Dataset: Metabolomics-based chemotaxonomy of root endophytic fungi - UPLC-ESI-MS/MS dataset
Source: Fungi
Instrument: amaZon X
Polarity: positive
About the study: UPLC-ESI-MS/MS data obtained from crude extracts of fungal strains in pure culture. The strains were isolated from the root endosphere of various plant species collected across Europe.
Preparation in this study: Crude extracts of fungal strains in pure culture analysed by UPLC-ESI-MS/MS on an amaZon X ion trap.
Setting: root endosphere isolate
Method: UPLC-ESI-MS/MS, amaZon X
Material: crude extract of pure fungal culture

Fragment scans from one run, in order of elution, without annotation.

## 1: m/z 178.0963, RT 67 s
mz = [132.928, 158.021, 158.868, 175.867];
abundance = [4, 18, 100, 5];

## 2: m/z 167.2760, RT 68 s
mz = [107.084, 121.055, 125.000, 136.053, 139.081, 144.178, 145.865, 146.959, 149.007];
abundance = [8, 41, 100, 5, 9, 14, 7, 5, 64];

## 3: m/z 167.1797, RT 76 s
mz = [122.147, 124.052, 124.984, 146.022, 148.990, 163.935];
abundance = [19, 5, 100, 25, 22, 18];

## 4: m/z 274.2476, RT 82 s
mz = [242.028, 242.984, 256.046];
abundance = [100, 11, 12];

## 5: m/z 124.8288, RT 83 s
mz = [107.459];
abundance = [100];

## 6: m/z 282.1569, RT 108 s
mz = [109.078, 114.080, 135.131, 137.056, 149.075, 151.113, 156.043, 163.106, 165.172, 167.013, 180.027, 191.100, 205.050, 206.113, 207.990, 212.111, 220.043, 221.091, 223.202, 245.202, 247.157, 248.202, 249.059, 262.039, 263.223, 264.114, 265.176, 266.258];
abundance = [11, 10, 13, 18, 20, 7, 7, 21, 11, 14, 14, 11, 24, 10, 22, 8, 13, 8, 8, 14, 100, 21, 27, 14, 26, 28, 70, 10];

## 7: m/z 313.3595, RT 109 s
mz = [109.066, 123.122, 136.083, 136.910, 149.056, 151.143, 172.191, 179.178, 201.065, 220.037, 236.949, 239.108, 240.179, 247.960, 248.960, 251.919, 257.229, 270.012, 277.743, 283.928, 284.991, 293.151, 294.098, 294.928, 296.038, 297.152, 307.934, 308.710];
abundance = [53, 43, 22, 21, 25, 19, 23, 31, 25, 65, 23, 41, 25, 26, 31, 42, 100, 22, 24, 18, 20, 25, 75, 49, 23, 60, 20, 18];

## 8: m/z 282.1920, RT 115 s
mz = [109.128, 120.997, 123.106, 129.136, 135.146, 136.962, 149.150, 161.074, 163.158, 177.113, 179.061, 180.095, 191.085, 205.033, 208.027, 220.052, 221.833, 225.046, 240.011, 245.111, 247.192, 248.195, 249.039, 262.135, 263.155, 263.911, 264.135, 265.193];
abundance = [9, 8, 20, 8, 21, 20, 25, 8, 17, 25, 10, 13, 16, 35, 11, 11, 9, 9, 12, 24, 82, 17, 42, 14, 43, 11, 16, 100];

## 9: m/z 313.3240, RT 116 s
mz = [109.069, 137.171, 145.056, 163.075, 167.168, 179.132, 187.901, 219.115, 224.959, 230.053, 238.108, 239.134, 249.026, 252.877, 253.109, 254.804, 257.125, 266.997, 271.932, 285.975, 291.059, 293.057, 294.150, 294.960, 295.242, 295.961, 296.354, 297.105];
abundance = [100, 50, 26, 27, 35, 30, 26, 38, 27, 25, 30, 55, 26, 41, 35, 29, 28, 44, 24, 52, 35, 33, 88, 53, 24, 32, 32, 41];

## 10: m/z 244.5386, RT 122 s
mz = [111.121, 120.072, 152.959, 156.928, 169.053, 170.991, 183.083, 184.021, 187.053, 197.053, 198.911, 201.865, 203.834, 215.040, 216.983, 226.021, 226.952, 227.160, 228.981];
abundance = [4, 28, 5, 4, 6, 8, 7, 10, 5, 8, 4, 5, 7, 15, 26, 100, 11, 5, 8];

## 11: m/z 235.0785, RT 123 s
mz = [105.071, 119.067, 130.964, 135.134, 142.020, 148.022, 149.044, 150.995, 157.076, 159.070, 161.068, 162.129, 165.033, 175.044, 176.044, 185.065, 186.928, 189.074, 189.876, 191.106, 193.110, 203.060, 205.004, 206.232, 207.022, 216.996, 217.176, 219.009];
abundance = [17, 8, 13, 13, 8, 9, 8, 13, 23, 48, 8, 12, 13, 59, 40, 39, 8, 67, 27, 74, 17, 50, 100, 13, 26, 23, 10, 15];

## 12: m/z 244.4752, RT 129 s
mz = [102.116, 119.879, 120.159, 121.045, 145.114, 146.990, 153.022, 155.957, 162.022, 173.110, 179.052, 183.147, 184.147, 189.087, 189.244, 199.080, 201.022, 202.241, 211.949, 217.052, 221.866, 223.991, 224.187, 225.086, 226.069, 226.931, 227.155, 242.866];
abundance = [12, 9, 21, 17, 11, 6, 6, 5, 5, 10, 5, 12, 7, 6, 5, 8, 7, 6, 13, 25, 5, 12, 7, 8, 100, 6, 6, 14];

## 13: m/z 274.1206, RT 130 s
mz = [111.054, 128.005, 212.879, 213.191, 227.866, 228.256, 228.796, 229.070, 229.869, 232.921, 241.965, 243.095, 245.213, 254.871, 255.103, 256.022, 257.050, 258.915];
abundance = [5, 5, 10, 4, 19, 7, 5, 8, 12, 4, 100, 5, 4, 12, 11, 26, 13, 6];

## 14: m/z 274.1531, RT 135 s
mz = [122.053, 192.971, 212.209, 212.906, 213.956, 214.999, 226.031, 227.084, 227.885, 229.896, 230.772, 234.838, 242.017, 245.041, 246.959, 252.772, 254.035, 254.868, 255.952, 257.019];
abundance = [4, 8, 5, 8, 4, 14, 5, 7, 6, 9, 5, 10, 100, 30, 8, 5, 4, 12, 10, 18];

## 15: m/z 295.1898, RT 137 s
mz = [188.980, 195.050, 203.075, 205.181, 218.008, 232.113, 235.964, 242.938, 246.109, 246.951, 249.004, 249.979, 251.084, 252.144, 257.052, 258.020, 260.974, 262.081, 264.072, 266.168, 266.979, 271.225, 271.874, 275.029, 275.148, 276.147, 277.094, 278.085];
abundance = [6, 5, 7, 5, 9, 9, 11, 8, 7, 10, 9, 6, 7, 7, 8, 7, 35, 11, 8, 10, 6, 9, 10, 100, 22, 21, 44, 5];

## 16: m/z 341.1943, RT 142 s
mz = [111.089, 150.836, 177.038, 179.147, 231.147, 242.803, 247.240, 251.147, 280.976, 282.031, 282.268, 284.928, 285.241, 296.114, 304.134, 305.123, 309.051, 312.174, 313.119, 314.099, 319.854, 321.164, 322.218, 324.044, 326.116, 326.924, 328.961, 337.803];
abundance = [16, 22, 30, 16, 19, 17, 22, 21, 64, 18, 42, 30, 28, 29, 32, 17, 21, 100, 24, 50, 32, 18, 73, 37, 21, 22, 31, 20];

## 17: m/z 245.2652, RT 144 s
mz = [113.116, 120.085, 130.977, 135.996, 147.116, 159.051, 167.065, 171.966, 181.053, 182.911, 188.785, 197.116, 198.022, 200.834, 202.958, 203.245, 207.147, 215.084, 217.083, 226.041, 227.062, 227.963];
abundance = [7, 100, 22, 16, 6, 13, 8, 11, 12, 30, 14, 7, 10, 8, 9, 11, 15, 23, 62, 43, 9, 8];

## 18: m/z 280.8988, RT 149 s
mz = [131.104, 135.116, 137.093, 159.082, 161.051, 163.038, 164.072, 176.081, 177.068, 178.061, 179.051, 180.004, 186.062, 187.078, 188.021, 191.019, 202.052, 204.056, 205.034, 206.054, 208.036, 220.026, 220.991, 231.026, 247.976, 249.005, 262.036, 263.120];
abundance = [14, 19, 15, 64, 25, 37, 14, 16, 70, 44, 100, 16, 15, 92, 17, 28, 73, 18, 99, 12, 43, 41, 13, 12, 20, 21, 16, 17];

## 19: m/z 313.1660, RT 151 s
mz = [102.991, 105.053, 109.071, 123.127, 128.928, 137.026, 161.042, 198.101, 199.022, 219.103, 222.959, 237.107, 253.772, 254.049, 265.055, 266.929, 274.897, 276.334, 277.928, 285.292, 286.047, 293.036, 293.311, 294.172, 295.208, 297.033, 302.303, 311.261];
abundance = [21, 22, 78, 34, 22, 21, 20, 22, 28, 63, 21, 28, 21, 51, 38, 21, 20, 21, 25, 24, 29, 91, 46, 100, 67, 37, 25, 28];

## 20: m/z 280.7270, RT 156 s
mz = [135.083, 137.044, 145.093, 158.088, 159.089, 161.008, 163.054, 164.042, 169.038, 176.095, 177.068, 178.034, 179.044, 180.007, 187.046, 191.025, 192.038, 202.046, 203.063, 204.051, 205.024, 208.057, 220.065, 221.087, 231.059, 248.023, 249.034, 263.185];
abundance = [18, 15, 10, 16, 46, 27, 28, 13, 10, 15, 53, 42, 100, 15, 67, 35, 18, 82, 15, 11, 87, 57, 41, 18, 13, 24, 48, 17];

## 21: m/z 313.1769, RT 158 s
mz = [100.990, 108.944, 109.108, 111.091, 127.897, 137.110, 138.838, 146.116, 151.021, 165.185, 173.074, 173.960, 205.046, 209.122, 221.076, 237.139, 247.291, 248.928, 251.055, 252.999, 256.991, 265.975, 268.080, 284.022, 295.083, 296.199, 300.334, 302.366];
abundance = [27, 18, 19, 17, 16, 41, 43, 18, 28, 38, 17, 22, 24, 22, 18, 28, 16, 20, 22, 31, 16, 29, 29, 17, 100, 29, 18, 18];

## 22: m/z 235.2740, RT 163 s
mz = [133.018, 135.100, 136.008, 142.116, 145.067, 147.119, 151.043, 157.015, 159.081, 161.024, 169.998, 175.041, 176.072, 179.073, 185.103, 189.062, 190.049, 191.181, 193.005, 203.061, 205.011, 206.036, 206.950, 207.772, 215.073, 215.971, 217.010, 219.087];
abundance = [13, 9, 12, 11, 13, 9, 9, 56, 73, 18, 8, 53, 51, 9, 14, 55, 20, 50, 26, 56, 100, 25, 19, 12, 27, 8, 63, 22];

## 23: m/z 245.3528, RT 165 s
mz = [102.121, 119.079, 120.062, 129.834, 133.146, 146.053, 154.022, 163.053, 172.956, 182.085, 184.862, 187.030, 196.959, 198.110, 199.902, 200.103, 200.988, 203.781, 209.124, 215.081, 216.115, 217.069, 227.061, 227.978, 229.012, 229.959, 233.803, 234.772];
abundance = [7, 11, 53, 8, 7, 12, 13, 13, 6, 9, 8, 8, 9, 10, 6, 7, 6, 14, 6, 40, 15, 100, 39, 31, 19, 8, 7, 9];

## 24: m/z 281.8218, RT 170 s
mz = [135.130, 159.044, 161.065, 163.093, 176.091, 177.061, 178.015, 179.042, 180.035, 186.119, 187.049, 188.043, 191.069, 202.024, 203.041, 204.074, 205.072, 206.036, 208.038, 209.044, 220.081, 245.201, 247.242, 247.975, 249.023, 262.082, 263.129, 265.196];
abundance = [8, 16, 17, 20, 14, 36, 13, 21, 7, 7, 49, 12, 10, 33, 8, 10, 46, 13, 100, 14, 11, 7, 24, 30, 15, 9, 13, 25];

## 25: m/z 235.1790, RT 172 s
mz = [119.053, 131.063, 139.153, 142.079, 143.049, 147.077, 151.197, 152.053, 159.083, 160.932, 163.116, 165.030, 175.065, 175.964, 176.148, 185.118, 187.003, 188.042, 189.041, 189.885, 191.073, 193.784, 203.076, 205.033, 205.995, 206.994, 217.057, 219.058];
abundance = [11, 14, 29, 10, 9, 35, 13, 11, 100, 11, 10, 30, 68, 14, 12, 52, 9, 12, 76, 21, 70, 14, 62, 73, 10, 20, 50, 14];

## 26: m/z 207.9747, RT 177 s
mz = [121.959, 131.016, 133.062, 143.053, 148.009, 157.987, 159.053, 160.983, 162.105, 164.047, 176.039, 178.025, 178.959, 186.991, 187.984, 189.060, 189.990, 191.022];
abundance = [5, 16, 19, 5, 64, 14, 4, 22, 5, 12, 100, 26, 7, 5, 25, 16, 9, 19];

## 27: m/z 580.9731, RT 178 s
mz = [272.001, 302.032, 303.021, 545.935];
abundance = [13, 100, 13, 4];

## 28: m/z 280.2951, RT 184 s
mz = [131.096, 133.138, 135.113, 145.049, 158.065, 159.071, 161.072, 163.091, 176.069, 177.036, 178.069, 179.064, 186.076, 187.056, 188.067, 191.050, 202.071, 203.017, 204.090, 205.045, 206.007, 208.065, 209.088, 220.015, 230.059, 248.011, 249.065, 262.032];
abundance = [6, 5, 8, 7, 6, 16, 26, 14, 17, 34, 14, 22, 9, 50, 7, 6, 35, 7, 8, 39, 9, 100, 8, 19, 6, 17, 12, 12];

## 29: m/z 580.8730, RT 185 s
mz = [271.992, 302.036, 303.003];
abundance = [11, 100, 15];

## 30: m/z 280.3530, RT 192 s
mz = [133.091, 135.104, 151.053, 159.074, 161.074, 163.061, 169.053, 176.058, 177.053, 178.089, 179.061, 186.056, 187.082, 188.087, 192.100, 202.081, 203.036, 204.059, 205.031, 206.008, 208.046, 209.045, 220.043, 230.084, 231.060, 248.011, 249.031, 262.049];
abundance = [7, 7, 7, 17, 26, 15, 8, 14, 39, 16, 18, 8, 58, 7, 9, 41, 8, 10, 49, 7, 100, 8, 18, 6, 9, 22, 15, 14];

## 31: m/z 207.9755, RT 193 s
mz = [119.052, 120.129, 121.100, 135.991, 147.952, 157.989, 159.146, 161.147, 163.961, 175.983, 176.156, 178.083, 179.019, 182.896, 187.946, 189.090, 190.070, 190.978, 198.052];
abundance = [7, 70, 22, 28, 61, 26, 4, 15, 12, 100, 41, 33, 58, 10, 56, 63, 17, 27, 6];

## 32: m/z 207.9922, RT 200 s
mz = [125.147, 132.991, 134.022, 136.022, 146.930, 148.082, 148.928, 149.182, 163.985, 171.116, 171.991, 175.995, 179.032, 180.084, 186.877, 187.777, 188.119, 188.981, 189.928, 192.866];
abundance = [33, 44, 16, 14, 61, 100, 14, 28, 21, 14, 16, 57, 24, 12, 38, 32, 24, 30, 15, 11];

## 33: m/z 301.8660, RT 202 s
mz = [180.147, 187.028, 188.022, 206.116, 209.100, 217.038, 242.002, 255.026, 265.016, 272.048, 283.036, 284.074, 285.038];
abundance = [7, 5, 4, 6, 4, 5, 5, 6, 8, 24, 100, 35, 17];

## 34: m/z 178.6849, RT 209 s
mz = [122.053, 131.069, 133.991, 134.959, 144.990, 148.985, 150.115, 153.928, 158.920, 160.991, 176.888, 177.183];
abundance = [6, 13, 15, 5, 10, 28, 11, 6, 100, 4, 7, 7];

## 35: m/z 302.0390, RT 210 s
mz = [228.042, 271.023, 272.003, 283.063];
abundance = [6, 13, 100, 14];

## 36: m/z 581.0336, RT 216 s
mz = [254.035, 271.055, 272.051, 301.995, 302.993];
abundance = [10, 7, 28, 100, 12];

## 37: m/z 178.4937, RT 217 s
mz = [149.178, 158.926];
abundance = [8, 100];

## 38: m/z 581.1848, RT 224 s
mz = [254.079, 272.027, 302.031, 303.070, 516.921, 543.986];
abundance = [5, 24, 100, 13, 5, 6];

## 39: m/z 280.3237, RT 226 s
mz = [131.059, 133.048, 135.091, 137.059, 151.105, 159.056, 161.051, 163.015, 177.031, 178.064, 179.060, 180.072, 186.070, 187.033, 191.015, 192.020, 202.043, 204.070, 205.030, 208.037, 218.013, 220.049, 231.020, 231.996, 234.077, 248.066, 249.021, 262.041];
abundance = [11, 15, 12, 21, 21, 35, 59, 24, 50, 35, 100, 13, 22, 85, 24, 18, 71, 21, 75, 60, 16, 41, 25, 11, 14, 23, 19, 33];

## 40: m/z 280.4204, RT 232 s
mz = [131.071, 137.060, 151.076, 159.099, 161.058, 163.081, 174.055, 176.040, 177.049, 178.046, 179.049, 180.058, 186.018, 187.051, 188.043, 190.994, 192.048, 202.085, 203.015, 204.028, 205.033, 206.004, 208.027, 220.005, 248.104, 249.040, 262.108, 263.071];
abundance = [19, 18, 13, 41, 80, 26, 15, 15, 64, 34, 100, 20, 14, 65, 16, 23, 27, 62, 13, 16, 70, 14, 52, 33, 18, 21, 21, 15];

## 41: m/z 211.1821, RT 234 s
mz = [103.021, 104.111, 125.022, 134.146, 135.084, 138.038, 146.920, 149.084, 151.026, 164.115, 166.177, 166.959, 173.125, 174.085, 175.050, 181.199, 183.052, 188.215, 191.060, 193.113];
abundance = [17, 11, 15, 22, 18, 12, 23, 47, 46, 21, 44, 14, 73, 23, 55, 13, 15, 100, 88, 34];

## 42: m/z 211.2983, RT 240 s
mz = [123.078, 127.065, 135.044, 138.087, 148.052, 149.989, 151.052, 155.062, 156.178, 162.896, 166.044, 167.113, 173.020, 175.014, 176.116, 181.991, 183.118, 191.026, 192.052, 193.770, 194.126];
abundance = [28, 28, 7, 52, 5, 24, 13, 22, 7, 5, 28, 35, 6, 11, 7, 8, 100, 50, 9, 18, 27];

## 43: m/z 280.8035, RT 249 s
mz = [131.108, 137.067, 149.015, 159.067, 161.021, 163.013, 164.035, 176.061, 177.071, 178.053, 179.022, 180.022, 186.064, 187.041, 191.027, 192.019, 202.057, 203.109, 204.047, 205.040, 208.052, 220.029, 229.996, 248.003, 249.052, 261.050, 262.039, 263.046];
abundance = [10, 22, 13, 43, 36, 29, 10, 15, 66, 30, 70, 12, 12, 65, 33, 14, 72, 10, 11, 100, 26, 31, 17, 15, 28, 19, 52, 20];

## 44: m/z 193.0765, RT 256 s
mz = [131.065, 133.083, 134.115, 144.959, 146.864, 148.988, 163.007, 163.959, 164.959, 174.915, 176.115, 178.020];
abundance = [79, 21, 25, 34, 18, 99, 100, 60, 76, 71, 43, 17];

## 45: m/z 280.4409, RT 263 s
mz = [105.076, 120.104, 131.045, 137.062, 148.020, 161.073, 163.022, 176.042, 177.061, 177.995, 179.039, 187.092, 192.032, 202.078, 204.994, 208.053, 209.137, 220.040, 235.105, 261.153, 262.065, 263.012];
abundance = [4, 6, 5, 7, 6, 26, 5, 14, 9, 5, 14, 7, 8, 6, 8, 100, 6, 5, 4, 11, 9, 5];

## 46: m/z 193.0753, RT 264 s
mz = [100.928, 123.084, 145.084, 148.928, 149.153, 160.991, 163.209, 168.850, 173.074, 174.021, 174.898, 177.178];
abundance = [25, 8, 22, 16, 17, 26, 18, 15, 100, 21, 18, 14];

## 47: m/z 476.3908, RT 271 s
mz = [343.956, 442.082, 444.208, 457.142, 457.434, 458.071, 459.215, 460.138];
abundance = [5, 4, 4, 7, 4, 11, 100, 23];

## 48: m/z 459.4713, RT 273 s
mz = [176.973, 222.041, 236.025, 239.086, 304.157, 327.222, 330.121, 335.899, 371.166, 379.156, 389.708, 397.017, 397.943, 398.975, 399.908, 418.911, 423.114, 424.024, 425.038, 428.058, 435.665, 439.873, 440.144, 440.986, 441.206, 441.791, 442.200, 443.195];
abundance = [41, 26, 32, 26, 18, 28, 17, 22, 26, 25, 23, 25, 60, 47, 17, 24, 21, 22, 43, 27, 20, 39, 67, 41, 43, 17, 24, 100];

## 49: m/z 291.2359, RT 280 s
mz = [259.009, 260.008, 272.992];
abundance = [100, 10, 22];

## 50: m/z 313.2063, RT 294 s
mz = [109.036, 129.990, 177.043, 178.050, 189.023, 192.944, 194.154, 237.036, 238.053, 239.171, 242.291, 253.062, 257.171, 266.966, 267.151, 268.039, 278.979, 280.229, 280.979, 282.060, 282.213, 284.063, 293.075, 294.027, 294.288, 295.003, 295.240, 296.141];
abundance = [17, 14, 100, 17, 43, 23, 14, 16, 24, 20, 14, 19, 20, 24, 14, 15, 30, 16, 52, 46, 14, 22, 79, 71, 15, 79, 14, 44];

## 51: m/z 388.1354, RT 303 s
mz = [160.015, 164.044, 169.063, 202.026, 219.036, 219.963, 241.980, 274.050, 274.178, 275.105, 289.942, 316.157, 341.200, 342.982, 350.112, 351.087, 353.181, 355.077, 356.118, 357.007, 359.040, 365.749, 368.083, 369.127, 370.050, 370.859, 371.131, 372.050];
abundance = [11, 12, 21, 46, 70, 24, 29, 50, 12, 14, 10, 22, 13, 10, 16, 11, 10, 22, 38, 20, 9, 9, 62, 64, 43, 10, 100, 14];
